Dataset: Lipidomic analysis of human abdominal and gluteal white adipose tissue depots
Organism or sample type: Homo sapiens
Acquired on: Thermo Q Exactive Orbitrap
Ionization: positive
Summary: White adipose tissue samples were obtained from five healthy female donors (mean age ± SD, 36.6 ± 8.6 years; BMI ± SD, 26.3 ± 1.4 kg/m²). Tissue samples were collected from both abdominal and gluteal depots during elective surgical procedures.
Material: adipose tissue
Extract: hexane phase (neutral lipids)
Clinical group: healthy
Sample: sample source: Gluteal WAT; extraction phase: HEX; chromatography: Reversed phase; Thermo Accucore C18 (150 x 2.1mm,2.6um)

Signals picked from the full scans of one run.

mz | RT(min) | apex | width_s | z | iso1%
711.5150 | 13.36 | 5.1e5 | 13 | - | -
596.6103 | 13.36 | 2.4e5 | 13 | - | -
698.5934 | 13.36 | 2.4e5 | 29 | 1 | 45
703.5479 | 13.36 | 2.2e5 | 13 | - | -
756.6384 | 13.36 | 1.8e5 | 24 | - | -
703.5090 | 13.36 | 1.5e5 | 16 | - | -
442.3025 | 13.36 | 1.2e5 | 174 | - | -
455.3145 | 13.36 | 8.4e4 | 166 | - | -
369.2643 | 13.36 | 7.0e4 | 24 | - | -
339.2898 | 13.41 | 1.3e6 | 19 | 1 | 23
666.6041 | 13.41 | 7.2e5 | 13 | 1 | 45
687.5355 | 13.41 | 6.6e5 | 13 | 1 | 43
682.5793 | 13.41 | 4.0e5 | 11 | - | -
364.3428 | 13.41 | 1.0e5 | 321 | - | -
275.2010 | 13.41 | 7.9e4 | 21 | - | -
560.4722 | 13.41 | 7.6e4 | 32 | - | -
376.2705 | 13.41 | 7.0e4 | 115 | - | -
667.5284 | 13.45 | 1.3e6 | 13 | 1 | 43
633.5084 | 13.45 | 5.3e5 | 32 | - | -
649.4819 | 13.45 | 1.9e5 | 29 | - | -
392.2657 | 13.45 | 1.2e5 | 230 | - | -
782.6513 | 13.45 | 1.0e5 | 21 | - | -
486.3801 | 13.45 | 9.6e4 | 198 | - | -
307.1908 | 13.45 | 9.5e4 | 305 | - | -
279.1807 | 13.45 | 7.4e4 | 117 | - | -
661.5206 | 13.49 | 1.1e6 | 13 | 1 | 38
577.5196 | 13.49 | 1.0e6 | 16 | 1 | 44
313.2741 | 13.49 | 9.7e5 | 19 | 1 | 19
685.4987 | 13.49 | 9.4e5 | 13 | 1 | 42
656.5621 | 13.49 | 5.7e5 | 11 | - | -
521.3828 | 13.49 | 3.7e5 | 198 | 1 | 33
595.5310 | 13.49 | 3.0e5 | 13 | - | -
702.4904 | 13.49 | 2.6e5 | 16 | - | -
493.3515 | 13.49 | 1.8e5 | 66 | - | -
529.4627 | 13.49 | 1.7e5 | 21 | - | -
546.4019 | 13.49 | 9.3e4 | 203 | - | -
429.2613 | 13.49 | 8.8e4 | 19 | - | -
259.1910 | 13.49 | 8.6e4 | 109 | - | -
783.6132 | 13.49 | 7.4e4 | 19 | - | -
908.7885 | 13.49 | 6.6e4 | 29 | - | -
660.5274 | 13.54 | 3.8e5 | 40 | - | -
416.3744 | 13.54 | 1.6e5 | 376 | - | -
550.4177 | 13.54 | 1.1e5 | 53 | - | -
717.5651 | 13.54 | 9.7e4 | 19 | - | -
647.3843 | 13.54 | 8.4e4 | 56 | - | -
441.2987 | 13.58 | 3.6e5 | 179 | - | -
328.3581 | 13.58 | 7.7e4 | 182 | - | -
586.5421 | 13.63 | 5.0e5 | 21 | - | -
659.4802 | 13.63 | 1.7e5 | 21 | - | -
469.3302 | 13.63 | 1.4e5 | 332 | - | -
432.3329 | 13.63 | 8.0e4 | 66 | - | -
257.1000 | 13.63 | 7.6e4 | 56 | - | -
634.5117 | 13.67 | 2.1e5 | 32 | - | -
551.5042 | 13.67 | 1.1e5 | 32 | - | -
996.3117 | 13.76 | 2.6e5 | 11 | 1 | 97
936.8242 | 13.76 | 2.3e5 | 11 | - | -
579.5845 | 13.76 | 1.9e5 | 11 | - | -
778.6567 | 13.76 | 1.4e5 | 171 | - | -
288.2539 | 13.76 | 1.1e5 | 319 | - | -
411.1730 | 13.76 | 1.0e5 | 241 | - | -
860.5972 | 13.76 | 8.0e4 | 78 | - | -
375.3221 | 13.76 | 7.4e4 | 21 | - | -
255.1960 | 13.76 | 7.3e4 | 32 | - | -
272.2589 | 13.80 | 7.6e5 | 463 | 1 | 18
251.0473 | 13.80 | 5.3e5 | 463 | - | -
411.3995 | 13.80 | 3.7e5 | 13 | - | -
428.4262 | 13.80 | 2.7e5 | 11 | - | -
752.6409 | 13.80 | 2.3e5 | 453 | 1 | 49
780.6721 | 13.80 | 2.0e5 | 24 | - | -
806.6879 | 13.80 | 1.9e5 | 21 | 1 | 53
379.2530 | 13.80 | 1.7e5 | 83 | - | -
655.3366 | 13.80 | 1.6e5 | 104 | - | -
531.4095 | 13.80 | 1.5e5 | 392 | - | -
420.3196 | 13.80 | 1.5e5 | 69 | - | -
433.3324 | 13.80 | 1.2e5 | 83 | - | -
257.1905 | 13.80 | 1.2e5 | 254 | - | -
905.8372 | 13.80 | 1.1e5 | 287 | - | -
754.6557 | 13.80 | 1.1e5 | 179 | - | -
703.5102 | 13.80 | 1.1e5 | 59 | - | -
459.3032 | 13.80 | 1.0e5 | 225 | - | -
301.2938 | 13.80 | 9.6e4 | 11 | - | -
337.2742 | 13.80 | 9.6e4 | 45 | - | -
682.3647 | 13.80 | 9.1e4 | 37 | - | -
576.5366 | 13.80 | 8.9e4 | 13 | - | -
376.2704 | 13.80 | 8.6e4 | 72 | - | -
901.8066 | 13.80 | 7.7e4 | 29 | - | -
371.3276 | 13.80 | 7.1e4 | 13 | - | -
646.6149 | 13.85 | 9.0e5 | 13 | 1 | 45
708.6139 | 13.85 | 5.1e5 | 19 | 1 | 40
481.4741 | 13.85 | 2.8e5 | 11 | - | -
626.5732 | 13.85 | 2.5e5 | 13 | - | -
832.7045 | 13.85 | 2.3e5 | 16 | - | -
726.6251 | 13.85 | 2.1e5 | 51 | 1 | 45
642.5675 | 13.85 | 2.0e5 | 13 | - | -
631.5288 | 13.85 | 1.5e5 | 11 | - | -
702.5126 | 13.85 | 1.1e5 | 13 | - | -
930.7784 | 13.85 | 8.8e4 | 19 | - | -
879.7469 | 13.85 | 7.9e4 | 72 | - | -
315.2537 | 13.85 | 7.9e4 | 67 | - | -
363.2533 | 13.85 | 7.5e4 | 56 | - | -
585.5293 | 13.85 | 7.4e4 | 51 | - | -
363.2937 | 13.85 | 6.9e4 | 13 | - | -
685.5392 | 13.89 | 1.1e6 | 24 | 1 | 46
792.6728 | 13.89 | 1.0e6 | 24 | 1 | 52
668.5978 | 13.89 | 4.3e5 | 11 | - | -
734.6287 | 13.89 | 2.5e5 | 29 | 1 | 44
837.6596 | 13.89 | 1.3e5 | 67 | - | -
820.7035 | 13.89 | 1.2e5 | 19 | - | -
684.5764 | 13.89 | 8.9e4 | 19 | - | -
252.9977 | 13.89 | 8.6e4 | 139 | - | -
319.2849 | 13.89 | 8.2e4 | 249 | - | -
706.5993 | 13.94 | 1.3e6 | 29 | 1 | 49
711.5548 | 13.94 | 7.9e5 | 24 | 1 | 47
578.5886 | 13.94 | 5.9e5 | 11 | - | -
675.4969 | 13.94 | 2.2e5 | 37 | - | -
727.5287 | 13.94 | 2.0e5 | 24 | - | -
813.6031 | 13.94 | 1.8e5 | 19 | - | -
659.5242 | 13.98 | 8.7e5 | 37 | - | -
797.6282 | 13.98 | 7.9e5 | 19 | 1 | 51
352.2467 | 13.98 | 1.4e5 | 327 | - | -
605.5131 | 13.98 | 8.2e4 | 11 | - | -
414.1838 | 13.98 | 8.1e4 | 113 | - | -
766.6570 | 14.07 | 1.3e6 | 27 | 1 | 53
771.6124 | 14.07 | 9.9e5 | 21 | 1 | 53
737.5710 | 14.07 | 3.4e5 | 24 | 1 | 42
787.5862 | 14.07 | 2.2e5 | 16 | 1 | 43
559.5186 | 14.07 | 1.3e5 | 126 | - | -
538.3990 | 14.07 | 1.1e5 | 121 | - | -
269.2267 | 14.07 | 1.0e5 | 16 | - | -
745.5974 | 14.11 | 2.5e5 | 21 | 1 | 43
261.1116 | 14.11 | 1.0e5 | 319 | - | -
902.7474 | 14.11 | 9.6e4 | 32 | - | -
740.6413 | 14.16 | 3.9e5 | 24 | 1 | 45
579.5823 | 14.16 | 2.8e5 | 11 | - | -
641.8391 | 14.16 | 1.2e5 | 373 | - | -
464.3750 | 14.16 | 1.2e5 | 300 | - | -
457.2723 | 14.16 | 1.0e5 | 43 | - | -
709.8265 | 14.16 | 9.5e4 | 115 | - | -
358.8546 | 14.16 | 9.2e4 | 78 | - | -
872.7729 | 14.16 | 8.9e4 | 249 | - | -
270.2797 | 14.16 | 7.6e4 | 78 | - | -
436.3432 | 14.20 | 1.1e6 | 384 | 1 | 30
429.2410 | 14.20 | 1.0e6 | 70 | 1 | 31
685.4374 | 14.20 | 9.2e5 | 22 | 1 | 41
701.4099 | 14.20 | 7.9e5 | 16 | 1 | 57
732.6144 | 14.20 | 6.0e5 | 27 | 1 | 50
701.5127 | 14.20 | 4.0e5 | 13 | - | -
399.1789 | 14.20 | 3.7e5 | 297 | - | -
681.4216 | 14.20 | 3.1e5 | 22 | 1 | 54
351.1000 | 14.20 | 3.1e5 | 129 | - | -
300.8960 | 14.20 | 2.4e5 | 739 | - | -
365.1062 | 14.20 | 2.2e5 | 455 | - | -
439.1513 | 14.20 | 1.7e5 | 480 | - | -
668.5841 | 14.20 | 1.7e5 | 43 | - | -
626.5742 | 14.20 | 1.6e5 | 11 | - | -
755.6554 | 14.20 | 1.6e5 | 11 | - | -
546.8326 | 14.20 | 1.3e5 | 321 | - | -
422.3271 | 14.20 | 1.3e5 | 259 | - | -
272.9451 | 14.20 | 1.2e5 | 332 | - | -
753.5446 | 14.20 | 1.1e5 | 19 | - | -
298.2463 | 14.20 | 1.1e5 | 321 | - | -
427.8474 | 14.20 | 1.1e5 | 155 | - | -
299.2223 | 14.20 | 1.1e5 | 96 | - | -
824.7688 | 14.20 | 1.0e5 | 340 | - | -
304.1550 | 14.20 | 9.5e4 | 327 | - | -
461.3657 | 14.20 | 9.4e4 | 54 | - | -
495.8351 | 14.20 | 9.4e4 | 75 | - | -
270.2150 | 14.20 | 9.3e4 | 300 | - | -
528.4261 | 14.20 | 8.8e4 | 51 | - | -
340.3944 | 14.20 | 8.4e4 | 30 | - | -
681.9980 | 14.20 | 8.3e4 | 24 | - | -
454.8667 | 14.20 | 8.3e4 | 40 | - | -
257.1369 | 14.20 | 7.8e4 | 67 | - | -
760.6442 | 14.20 | 7.7e4 | 13 | - | -
311.9297 | 14.25 | 1.9e5 | 541 | - | -
750.6258 | 14.25 | 1.1e5 | 260 | - | -
317.1156 | 14.25 | 1.1e5 | 78 | - | -
289.2743 | 14.25 | 9.5e4 | 70 | - | -
385.8735 | 14.25 | 9.4e4 | 27 | - | -
561.1112 | 14.25 | 9.4e4 | 35 | - | -
719.8558 | 14.25 | 9.3e4 | 59 | - | -
480.8421 | 14.25 | 9.2e4 | 62 | - | -
372.1669 | 14.25 | 9.0e4 | 236 | - | -
259.1910 | 14.25 | 8.9e4 | 65 | - | -
614.8192 | 14.25 | 7.4e4 | 19 | - | -
620.5988 | 14.29 | 5.5e5 | 14 | - | -
442.1259 | 14.29 | 9.9e4 | 241 | - | -
880.7576 | 14.29 | 8.8e4 | 19 | - | -
809.7051 | 14.29 | 8.2e4 | 11 | - | -
426.8426 | 14.29 | 7.1e4 | 75 | - | -
396.9076 | 14.34 | 9.8e4 | 86 | - | -
852.7968 | 14.34 | 8.3e4 | 94 | - | -
439.8730 | 14.38 | 8.0e4 | 24 | - | -
504.8608 | 14.38 | 7.4e4 | 46 | - | -
782.5844 | 14.43 | 5.0e5 | 14 | - | -
787.5395 | 14.43 | 2.6e5 | 11 | - | -
761.5695 | 14.47 | 1.2e5 | 11 | - | -
642.5681 | 14.47 | 9.8e4 | 16 | - | -
439.8172 | 14.47 | 7.7e4 | 19 | - | -
784.6443 | 14.52 | 1.7e5 | 38 | - | -
